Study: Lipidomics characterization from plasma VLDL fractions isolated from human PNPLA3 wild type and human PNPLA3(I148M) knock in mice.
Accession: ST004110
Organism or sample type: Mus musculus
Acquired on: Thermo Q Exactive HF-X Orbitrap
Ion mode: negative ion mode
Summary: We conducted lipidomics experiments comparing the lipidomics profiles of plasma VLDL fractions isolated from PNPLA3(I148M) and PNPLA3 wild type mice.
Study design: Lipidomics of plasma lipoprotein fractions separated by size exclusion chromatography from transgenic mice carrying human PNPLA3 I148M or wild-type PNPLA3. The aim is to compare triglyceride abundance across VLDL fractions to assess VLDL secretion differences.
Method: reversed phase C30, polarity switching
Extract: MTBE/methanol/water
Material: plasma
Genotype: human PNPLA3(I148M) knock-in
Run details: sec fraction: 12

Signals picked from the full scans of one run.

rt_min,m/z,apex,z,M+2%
21.21,346.9974,8.9e4,-,-
21.21,365.1351,8.0e4,-,-
21.21,301.5251,7.8e4,-,-
21.21,649.6508,7.7e4,-,-
21.21,548.8827,6.6e4,-,-
21.23,248.7299,1.5e5,-,-
21.23,471.4047,1.0e5,-,-
21.23,492.8562,7.1e4,-,-
21.24,500.9064,1.3e5,-,-
21.24,249.2135,1.2e5,-,-
21.24,542.4862,1.1e5,-,-
21.24,508.8940,1.1e5,-,-
21.24,625.5768,1.0e5,-,-
21.24,269.1401,8.2e4,-,-
21.24,204.9699,7.9e4,-,-
21.24,585.5346,6.7e4,-,-
21.24,427.1063,6.2e4,-,-
21.24,494.8524,6.1e4,-,-
21.25,442.8946,1.1e5,-,-
21.25,244.1066,8.7e4,-,-
21.25,304.1265,7.7e4,-,-
21.25,262.1235,7.6e4,-,-
21.25,568.8917,7.3e4,-,-
21.25,552.5453,6.8e4,-,-
21.25,219.1092,5.7e4,-,-
21.25,265.1478,5.5e4,-,-
21.27,696.6583,9.9e4,-,-
21.27,219.0983,8.3e4,-,-
21.27,702.5889,6.7e4,-,-
21.28,250.1602,1.0e5,-,-
21.30,247.7945,8.7e4,-,-
21.30,342.0534,8.4e4,-,-
21.30,333.9384,8.3e4,-,-
21.30,227.1150,7.9e4,-,-
21.30,715.6148,6.9e4,-,-
21.30,566.5604,6.3e4,-,-
21.31,262.9894,8.8e4,-,-
21.31,486.9518,7.6e4,-,-
21.33,511.4737,1.0e5,-,-
21.33,840.9463,8.0e4,-,-
21.34,606.8489,1.2e5,-,-
21.34,442.8949,8.8e4,-,-
21.34,212.9106,6.2e4,-,-
21.34,618.8677,5.4e4,-,-
21.36,224.9041,1.4e5,-,-
21.36,323.0362,7.2e4,-,-
21.36,294.0976,7.1e4,-,-
21.36,203.0205,6.2e4,-,-
21.37,584.9062,1.2e5,-,-
21.37,588.8353,1.2e5,-,-
21.37,248.8304,9.8e4,-,-
21.37,253.0892,9.4e4,-,-
21.37,362.8760,7.7e4,-,-
21.37,304.1265,6.5e4,-,-
21.37,229.1080,6.2e4,-,-
21.39,514.4541,7.3e4,-,-
21.40,620.8643,1.2e5,-,-
21.40,758.9435,8.5e4,-,-
21.40,440.4191,7.6e4,-,-
21.40,231.0486,7.4e4,-,-
21.40,264.0949,5.9e4,-,-
21.42,208.0725,7.9e4,-,-
21.43,709.6470,1.3e5,-,-
21.43,229.9374,7.2e4,-,-
21.43,245.9887,6.8e4,-,-
21.43,255.1099,6.3e4,-,-
21.45,542.4858,8.7e4,-,-
21.46,763.6046,8.7e4,-,-
21.46,574.8847,8.3e4,-,-
21.47,507.2076,1.7e5,-,-
21.47,838.9485,1.2e5,-,-
21.47,264.9343,1.1e5,-,-
21.47,677.6824,7.8e4,-,-
21.50,257.1256,9.6e4,-,-
21.52,276.1038,8.0e4,-,-
21.52,293.1028,6.5e4,-,-
21.54,793.6293,1.1e5,-,-
21.54,262.9895,6.8e4,-,-
21.55,225.8970,1.2e5,-,-
21.55,756.9457,1.0e5,-,-
21.55,586.9032,9.7e4,-,-
21.55,317.9655,9.4e4,-,-
21.55,262.1236,7.5e4,-,-
21.55,663.6666,6.4e4,-,-
21.56,399.1501,8.5e4,-,-
21.56,538.9268,8.2e4,-,-
21.56,614.9539,7.6e4,-,-
21.58,604.8516,8.2e4,-,-
21.58,485.1623,7.5e4,-,-
21.58,267.0105,7.1e4,-,-
21.58,239.0738,4.8e4,-,-
21.59,269.1400,1.0e5,-,-
21.59,427.1560,7.6e4,-,-
21.59,203.0205,7.1e4,-,-
21.59,383.3532,6.4e4,-,-
21.59,258.1213,6.4e4,-,-
21.59,327.0927,6.3e4,-,-
21.61,651.6307,1.1e5,-,-
21.61,466.9446,7.8e4,-,-
21.62,492.8561,8.1e4,-,-
21.64,224.9024,1.5e5,-,-
21.64,542.8544,8.9e4,-,-
21.64,385.1348,8.6e4,-,-
21.64,429.1355,5.7e4,-,-
21.65,248.9371,1.8e5,-,-
21.65,315.0820,1.1e5,-,-
21.65,426.9853,7.8e4,-,-
21.65,317.0826,5.7e4,-,-
21.67,262.0751,1.6e5,-,-
21.67,521.9142,1.4e5,-,-
21.67,467.9480,7.8e4,-,-
21.68,852.9639,1.4e5,-,-
21.68,241.0946,1.1e5,-,-
21.68,508.8940,7.9e4,-,-
21.68,763.6050,7.6e4,-,-
21.68,301.5260,6.8e4,-,-
21.68,235.9192,6.4e4,-,-
21.70,679.6621,9.2e4,-,-
21.70,402.9851,7.8e4,-,-
21.70,362.8760,7.7e4,-,-
21.71,276.1038,9.2e4,-,-
21.71,294.9535,8.4e4,-,-
21.71,384.9217,6.6e4,-,-
21.71,656.9489,6.3e4,-,-
21.72,439.8890,9.0e4,-,-
21.72,371.1685,8.0e4,-,-
21.72,468.4506,7.4e4,-,-
21.72,580.5766,6.3e4,-,-
21.72,608.8461,5.9e4,-,-
21.74,248.7295,1.5e5,-,-
21.74,285.9673,8.6e4,-,-
21.74,243.1026,7.2e4,-,-
21.74,204.9698,6.5e4,-,-
21.74,228.9819,5.5e4,-,-
21.74,568.8928,4.6e4,-,-
21.75,248.8270,1.1e5,-,-
21.75,375.1642,8.5e4,-,-
21.75,333.9383,7.4e4,-,-
21.77,719.5870,9.1e4,-,-
21.77,250.1600,9.0e4,-,-
21.77,426.9511,8.7e4,-,-
21.77,246.1212,6.9e4,-,-
21.78,510.8821,1.0e5,-,-
21.78,249.1186,9.9e4,-,-
21.78,743.5956,7.9e4,-,-
21.78,247.7946,7.5e4,-,-
21.78,713.6218,7.4e4,-,-
21.78,317.0824,6.6e4,-,-
21.78,203.0203,5.6e4,-,-
21.80,793.6298,1.1e5,-,-
21.80,737.5812,7.7e4,-,-
21.80,315.1423,7.4e4,-,-
21.84,224.9049,1.6e5,-,-
21.84,442.8944,1.3e5,-,-
21.84,623.5994,1.0e5,-,-
21.84,407.1456,7.7e4,-,-
21.84,510.4970,7.4e4,-,-
21.84,522.9112,7.0e4,-,-
21.86,798.6072,1.4e5,-,-
21.86,262.9895,9.9e4,-,-
21.86,724.6898,9.1e4,-,-
21.86,752.7208,7.2e4,-,-
21.86,346.9976,6.6e4,-,-
21.87,213.0991,1.1e5,-,-
21.87,202.9178,9.1e4,-,-
21.87,244.1066,8.6e4,-,-
21.87,494.9707,7.8e4,-,-
21.88,679.6625,8.1e4,-,-
21.88,323.0360,7.2e4,-,-
21.88,385.1340,5.6e4,-,-
21.90,467.9480,1.0e5,-,-
21.90,231.0484,8.6e4,-,-
21.90,756.9453,8.2e4,-,-
21.90,486.9517,7.7e4,-,-
21.90,304.1267,6.8e4,-,-
21.90,341.1086,6.0e4,-,-
21.90,578.8693,5.9e4,-,-
21.91,384.0836,9.4e4,-,-
21.94,586.9042,1.3e5,-,-
21.94,486.4233,8.4e4,-,-
21.94,556.8713,8.3e4,-,-
21.94,301.5267,6.7e4,-,-
21.94,542.4862,6.2e4,-,-
21.96,236.9298,1.3e5,-,-
21.96,426.9846,8.9e4,-,-
21.96,707.6941,6.7e4,-,-
21.99,384.9484,1.4e5,-,-
21.99,702.5881,7.9e4,-,-
22.02,262.0752,1.7e5,-,-
22.02,247.0940,1.0e5,-,-
22.02,243.1173,8.1e4,-,-
22.02,246.1211,6.8e4,-,-
22.03,266.9104,8.2e4,-,-
22.03,247.7946,7.6e4,-,-
22.05,506.8731,6.9e4,-,-
22.06,779.7490,1.2e5,-,-
22.06,333.9384,8.7e4,-,-
22.06,807.7816,8.6e4,-,-
22.07,249.2138,9.5e4,-,-
22.07,264.9344,9.5e4,-,-
